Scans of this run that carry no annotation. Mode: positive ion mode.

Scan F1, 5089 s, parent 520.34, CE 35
mass/charge  rel. int.
183.96  351
502.32  1000

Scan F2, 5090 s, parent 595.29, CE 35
mass/charge  rel. int.
335.32  1000
495.26  40
559.10  43
577.02  337

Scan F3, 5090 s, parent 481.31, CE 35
mass/charge  rel. int.
339.52  194
340.27  1000
463.12  63

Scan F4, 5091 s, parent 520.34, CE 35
mass/charge  rel. int.
184.06  325
184.92  65
502.68  106
503.39  1000

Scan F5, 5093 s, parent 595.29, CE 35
mass/charge  rel. int.
335.28  1000
559.32  82
577.14  256

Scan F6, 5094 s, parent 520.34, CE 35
mass/charge  rel. int.
184.03  323
184.97  83
380.20  52
503.40  1000

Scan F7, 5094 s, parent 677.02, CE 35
mass/charge  rel. int.
225.19  266
286.31  280
287.92  229
361.66  470
368.59  258
391.47  298
397.45  244
412.53  309
509.59  362
555.51  421
615.40  316
616.48  478
617.28  554
625.45  241
644.16  221
658.17  864
658.86  1000
667.94  293

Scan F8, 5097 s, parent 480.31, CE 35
mass/charge  rel. int.
339.28  1000
462.16  46

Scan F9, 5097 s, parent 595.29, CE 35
mass/charge  rel. int.
215.19  42
243.09  59
261.16  44
335.32  1000
535.41  48
559.28  120
563.13  50
577.31  178

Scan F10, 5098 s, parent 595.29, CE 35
mass/charge  rel. int.
260.00  122
269.33  108
281.34  154
317.05  146
335.33  284
336.31  409
342.33  128
353.26  99
415.22  94
436.15  95
513.27  203
516.97  259
532.99  189
546.82  91
551.48  216
553.11  88
578.17  1000
579.05  95

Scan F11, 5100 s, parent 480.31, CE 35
mass/charge  rel. int.
339.24  1000
462.20  52

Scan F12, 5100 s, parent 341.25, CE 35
mass/charge  rel. int.
121.01  41
134.99  56
217.16  54
231.07  45
247.27  82
323.20  1000

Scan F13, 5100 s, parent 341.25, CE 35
mass/charge  rel. int.
307.34  63
325.29  1000

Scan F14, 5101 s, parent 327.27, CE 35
mass/charge  rel. int.
128.94  42
214.11  53
228.02  46
250.21  61
282.30  78
292.14  73
310.18  1000

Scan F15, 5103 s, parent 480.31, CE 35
mass/charge  rel. int.
339.25  1000

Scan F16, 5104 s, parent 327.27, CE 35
mass/charge  rel. int.
213.71  57
228.11  40
250.21  59
282.15  94
292.24  75
310.19  1000

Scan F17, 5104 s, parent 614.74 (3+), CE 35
mass/charge  rel. int.
307.34  1000
321.14  166
353.11  223
398.19  153
409.01  154
418.25  137
501.24  142
505.07  148
512.58  203
515.32  119
533.31  172
551.43  172
570.75  123
579.04  157
589.51  151
596.72  509
597.48  681
699.89  125

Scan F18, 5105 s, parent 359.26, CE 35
mass/charge  rel. int.
247.09  52
251.35  85
265.12  84
323.32  46
341.17  1000

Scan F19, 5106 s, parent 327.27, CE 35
mass/charge  rel. int.
228.05  49
250.32  58
282.23  57
310.20  1000

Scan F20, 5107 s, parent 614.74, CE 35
mass/charge  rel. int.
236.01  397
265.05  385
268.26  365
283.22  396
305.54  448
307.33  324
315.16  438
376.38  394
447.32  308
510.32  280
565.04  271
568.20  783
569.10  316
570.42  379
578.45  832
583.08  820
596.12  944
597.25  1000

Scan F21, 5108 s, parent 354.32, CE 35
mass/charge  rel. int.
295.18  91
313.18  1000
330.95  420
336.18  181

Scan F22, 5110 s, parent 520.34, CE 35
mass/charge  rel. int.
184.05  415
502.37  1000

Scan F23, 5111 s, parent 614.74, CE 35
mass/charge  rel. int.
183.12  367
188.19  231
267.06  453
335.28  332
355.05  256
425.36  679
427.92  259
442.90  691
495.55  449
507.82  234
517.42  520
533.29  265
561.19  459
565.17  396
569.44  467
582.81  286
596.47  1000
597.42  624

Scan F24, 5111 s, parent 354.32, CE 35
mass/charge  rel. int.
295.12  75
313.17  1000
331.08  447
336.24  182
337.20  49

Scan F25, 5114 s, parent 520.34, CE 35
mass/charge  rel. int.
183.97  379
502.34  1000

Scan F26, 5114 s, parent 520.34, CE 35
mass/charge  rel. int.
183.98  419
185.05  85
502.73  82
503.47  1000

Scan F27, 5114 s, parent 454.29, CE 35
mass/charge  rel. int.
280.26  43
313.31  715
382.57  40
408.24  139
436.09  1000

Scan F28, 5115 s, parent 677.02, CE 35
mass/charge  rel. int.
213.12  398
277.11  529
281.04  385
360.89  610
365.29  433
367.36  386
423.50  381
468.36  699
503.32  458
557.41  667
585.31  554
601.03  914
611.36  782
621.26  666
627.37  564
648.63  372
658.45  1000
659.19  401

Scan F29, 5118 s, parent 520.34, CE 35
mass/charge  rel. int.
184.08  393
185.01  115
503.30  1000

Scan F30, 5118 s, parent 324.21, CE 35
mass/charge  rel. int.
268.10  1000

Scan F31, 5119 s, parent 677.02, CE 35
mass/charge  rel. int.
295.01  346
350.29  379
351.18  495
367.03  353
381.14  319
433.32  272
509.37  606
539.35  805
554.75  837
561.17  1000
579.31  321
591.25  269
617.27  699
630.33  483
641.42  908
644.88  286
658.37  524
659.32  395

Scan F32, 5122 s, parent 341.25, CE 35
mass/charge  rel. int.
307.29  76
325.19  1000

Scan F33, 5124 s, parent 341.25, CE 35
mass/charge  rel. int.
120.96  59
135.01  67
231.08  45
247.25  87
305.30  42
323.24  1000

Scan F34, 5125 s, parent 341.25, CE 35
mass/charge  rel. int.
307.26  76
325.18  1000

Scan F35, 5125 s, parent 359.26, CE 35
mass/charge  rel. int.
251.18  175
265.04  62
317.89  52
323.25  73
341.16  1000

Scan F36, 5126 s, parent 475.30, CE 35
mass/charge  rel. int.
363.14  310
419.21  1000
457.09  96

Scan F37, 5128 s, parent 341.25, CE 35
mass/charge  rel. int.
221.12  56
307.29  67
325.20  1000

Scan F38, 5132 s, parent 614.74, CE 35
mass/charge  rel. int.
181.12  324
280.97  255
287.22  536
295.32  234
307.38  483
322.98  250
411.01  406
415.50  536
441.51  213
484.42  256
560.45  316
562.70  241
568.39  322
571.46  807
579.05  237
595.06  267
596.77  1000
597.59  431

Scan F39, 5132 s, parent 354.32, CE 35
mass/charge  rel. int.
295.22  70
313.15  1000
331.08  443
336.26  214

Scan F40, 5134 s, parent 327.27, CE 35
mass/charge  rel. int.
214.12  41
228.13  50
250.21  83
282.14  101
310.18  1000
311.09  45

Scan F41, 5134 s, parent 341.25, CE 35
mass/charge  rel. int.
248.29  65
301.00  50
306.06  41
324.23  1000

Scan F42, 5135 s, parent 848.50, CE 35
mass/charge  rel. int.
317.18  52
373.14  54
471.38  253
489.27  1000
507.23  166
523.61  116
551.56  139
574.01  127
596.23  75
633.45  145
654.27  61
685.58  95
722.23  55
756.24  106
774.38  69
799.06  64
816.25  99
830.29  83

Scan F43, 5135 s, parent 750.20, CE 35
mass/charge  rel. int.
265.08  244
285.31  212
385.51  234
437.28  245
461.30  389
507.26  695
527.35  199
535.14  379
621.04  518
634.71  375
661.20  717
675.47  761
688.42  379
692.10  1000
731.24  946
732.45  312
734.46  496
741.39  454

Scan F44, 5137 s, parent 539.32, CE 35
mass/charge  rel. int.
180.00  125
185.02  210
202.97  1000
259.15  896
267.00  275
282.25  387
325.28  181
377.14  362
405.39  113
436.84  128
465.59  173
476.16  106
479.19  199
481.19  267
494.23  111
507.31  117
521.33  823
522.20  234

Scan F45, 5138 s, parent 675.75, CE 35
mass/charge  rel. int.
266.21  180
276.01  215
295.34  246
321.31  160
359.32  177
375.30  249
414.39  267
457.37  193
467.54  352
496.34  419
543.68  193
570.20  290
612.36  389
639.25  239
640.31  266
643.32  303
657.35  1000
667.49  232

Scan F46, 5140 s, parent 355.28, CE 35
mass/charge  rel. int.
135.05  46
149.08  40
165.04  58
175.09  44
179.09  40
189.03  43
225.20  42
245.18  436
263.20  870
265.02  73
267.05  95
281.02  124
313.31  125
314.00  761
319.28  46
331.83  184
336.67  79
337.37  1000

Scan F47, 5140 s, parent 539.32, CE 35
mass/charge  rel. int.
185.00  217
202.93  947
258.99  1000
261.08  179
280.15  159
282.11  175
303.13  117
377.35  764
381.43  115
407.66  100
436.43  197
462.18  101
479.79  103
481.36  146
509.10  130
520.65  171
521.44  318
522.38  112

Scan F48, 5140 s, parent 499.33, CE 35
mass/charge  rel. int.
160.91  73
245.09  101
255.19  47
263.27  191
317.24  52
335.23  92
337.34  1000
351.16  58
353.20  129
371.26  128
389.29  96
391.21  104
407.27  103
427.24  55
445.37  400
462.81  46
463.42  289
481.24  455

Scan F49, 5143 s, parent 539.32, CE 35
mass/charge  rel. int.
203.02  1000
204.10  57
259.02  597
260.12  76
281.04  72
309.32  91
314.23  54
329.09  55
359.38  220
377.27  359
387.01  120
397.63  102
401.29  58
419.19  117
493.74  61
503.63  74
520.27  87
521.37  464

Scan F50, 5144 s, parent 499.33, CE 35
mass/charge  rel. int.
243.09  59
245.25  117
261.23  74
263.23  149
305.17  65
317.19  116
335.33  57
337.23  1000
347.30  76
353.34  181
371.24  233
379.38  63
389.36  89
407.25  120
427.37  75
445.33  447
463.27  211
481.19  500

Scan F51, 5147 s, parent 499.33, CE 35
mass/charge  rel. int.
245.25  111
263.22  134
305.22  65
317.30  45
329.16  74
335.24  72
337.28  1000
343.26  62
347.35  49
353.28  172
365.22  51
371.22  224
389.19  110
407.26  81
427.43  77
445.38  390
463.35  334
481.24  521

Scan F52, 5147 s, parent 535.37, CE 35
mass/charge  rel. int.
235.19  146
264.13  206
275.18  142
278.10  669
337.35  436
354.92  277
356.02  896
387.81  144
406.30  154
416.44  203
447.31  250
461.24  491
500.32  1000
505.32  139
516.65  134
517.29  392
518.03  346
519.34  164

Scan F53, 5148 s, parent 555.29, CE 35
mass/charge  rel. int.
274.99  353
295.14  129
303.30  157
306.84  131
319.26  154
323.33  131
333.49  161
353.34  273
391.30  210
415.35  127
455.04  379
481.31  125
499.13  332
506.70  155
511.72  142
523.24  137
536.42  1000
537.57  971

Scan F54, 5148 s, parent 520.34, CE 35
mass/charge  rel. int.
184.04  466
502.38  1000

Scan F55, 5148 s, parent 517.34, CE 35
mass/charge  rel. int.
207.35  117
215.18  133
288.96  109
307.40  144
324.72  169
335.43  157
369.08  365
390.48  117
407.37  249
425.39  451
457.17  185
459.66  174
463.62  114
469.22  120
480.95  285
483.20  259
498.85  457
499.48  1000

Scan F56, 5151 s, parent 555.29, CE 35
mass/charge  rel. int.
194.99  123
222.18  127
275.00  264
289.30  143
292.97  157
319.40  239
339.28  118
383.34  180
400.12  129
413.07  130
487.18  218
498.34  219
505.37  205
506.95  292
514.25  122
525.21  192
536.79  1000
537.47  638

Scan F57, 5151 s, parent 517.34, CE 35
mass/charge  rel. int.
162.06  43
237.27  65
261.33  88
297.29  44
309.24  47
311.25  85
337.11  95
355.39  142
356.09  61
357.34  101
425.47  128
426.89  63
433.50  85
443.56  135
459.08  74
481.39  267
499.33  1000
500.26  99

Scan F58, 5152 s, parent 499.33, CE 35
mass/charge  rel. int.
246.17  139
264.26  92
306.26  91
336.25  93
337.37  552
338.27  1000
344.34  89
348.32  98
354.25  233
371.54  89
372.35  246
390.36  109
408.31  85
428.31  175
445.83  94
446.43  544
464.30  548
482.33  747

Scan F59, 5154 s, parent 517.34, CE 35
mass/charge  rel. int.
193.18  103
272.94  76
277.26  99
281.14  74
313.04  93
343.65  84
349.20  78
355.32  149
407.26  173
411.46  92
415.19  70
443.39  155
457.40  95
463.25  164
473.10  157
483.24  72
499.47  1000
501.14  113

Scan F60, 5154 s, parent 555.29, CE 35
mass/charge  rel. int.
275.16  397
277.31  201
312.03  253
319.39  304
350.99  256
352.12  170
365.23  224
379.28  212
405.87  174
423.30  384
435.51  166
459.00  240
462.49  171
495.14  174
505.50  207
507.15  247
537.13  1000
537.77  256

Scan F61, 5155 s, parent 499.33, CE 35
mass/charge  rel. int.
246.19  83
264.31  96
336.39  120
337.26  314
338.34  1000
348.33  122
354.28  156
372.28  317
380.14  109
390.35  127
392.22  79
408.02  191
422.44  80
428.27  99
446.34  457
464.28  450
481.71  127
482.37  649

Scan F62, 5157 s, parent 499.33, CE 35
mass/charge  rel. int.
245.23  64
246.24  124
263.21  76
264.27  120
318.32  55
322.35  51
330.36  63
336.27  104
337.25  305
338.28  1000
354.39  140
372.34  254
390.23  79
392.29  58
408.42  52
446.30  461
464.29  458
482.34  550

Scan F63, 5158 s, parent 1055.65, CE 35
mass/charge  rel. int.
556.31  443
571.00  560
576.53  360
610.94  693
828.52  271
965.93  271
979.95  778
994.11  739
997.74  1000
1009.67  311
1010.66  250

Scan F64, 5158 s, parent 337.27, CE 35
mass/charge  rel. int.
106.94  100
108.90  212
118.98  123
120.92  236
122.94  135
133.06  177
135.01  233
146.96  200
149.07  207
151.10  78
161.07  204
163.03  194
165.07  117
175.09  241
189.12  161
245.24  976
263.19  1000
319.18  352

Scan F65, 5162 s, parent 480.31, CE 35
mass/charge  rel. int.
339.35  778
419.10  63
462.22  1000

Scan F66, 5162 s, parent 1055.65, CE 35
mass/charge  rel. int.
476.94  238
508.52  869
538.21  389
539.38  249
576.18  707
589.30  205
592.56  280
695.19  358
867.16  598
913.65  269
994.35  1000

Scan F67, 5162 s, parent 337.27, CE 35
mass/charge  rel. int.
106.95  127
108.91  223
118.99  139
121.03  259
122.91  158
132.97  199
134.95  178
146.97  204
148.96  271
151.03  122
161.06  294
163.02  234
175.06  279
178.94  122
189.12  136
245.17  932
263.27  1000
319.17  337

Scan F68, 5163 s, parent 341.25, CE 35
mass/charge  rel. int.
121.03  52
135.05  46
247.19  94
323.24  1000

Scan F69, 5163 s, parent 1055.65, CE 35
mass/charge  rel. int.
435.40  227
479.46  119
539.31  159
868.43  438
995.56  1000
1038.82  198

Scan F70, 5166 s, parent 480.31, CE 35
mass/charge  rel. int.
339.28  714
419.18  68
462.15  1000

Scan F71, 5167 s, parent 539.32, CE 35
mass/charge  rel. int.
184.97  365
203.01  1000
255.20  48
259.01  993
260.15  53
377.29  330
441.24  45
449.26  57
471.13  44
478.18  41
479.41  45
483.27  70
493.55  64
498.27  44
521.25  120

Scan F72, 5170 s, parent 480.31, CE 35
mass/charge  rel. int.
339.33  799
419.18  74
462.22  1000

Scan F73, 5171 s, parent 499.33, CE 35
mass/charge  rel. int.
171.04  67
201.10  85
245.10  106
263.25  120
305.24  84
335.31  55
337.36  1000
347.26  60
353.28  71
365.25  69
371.30  168
379.32  67
389.34  89
407.27  130
421.34  56
445.24  384
463.27  358
481.20  475

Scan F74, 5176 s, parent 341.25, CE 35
mass/charge  rel. int.
121.00  46
135.06  42
247.24  94
305.28  43
323.21  1000

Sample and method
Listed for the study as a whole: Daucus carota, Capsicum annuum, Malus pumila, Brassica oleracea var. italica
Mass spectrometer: LTQ-FT (Thermo Fisher Scientific)
Sample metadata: tissue: fruit; organism: Cucurbita maxima; isolate: KDRI2022_SE62_KP014
Dataset: LC-MS analysis of 15 vegetables and fruits
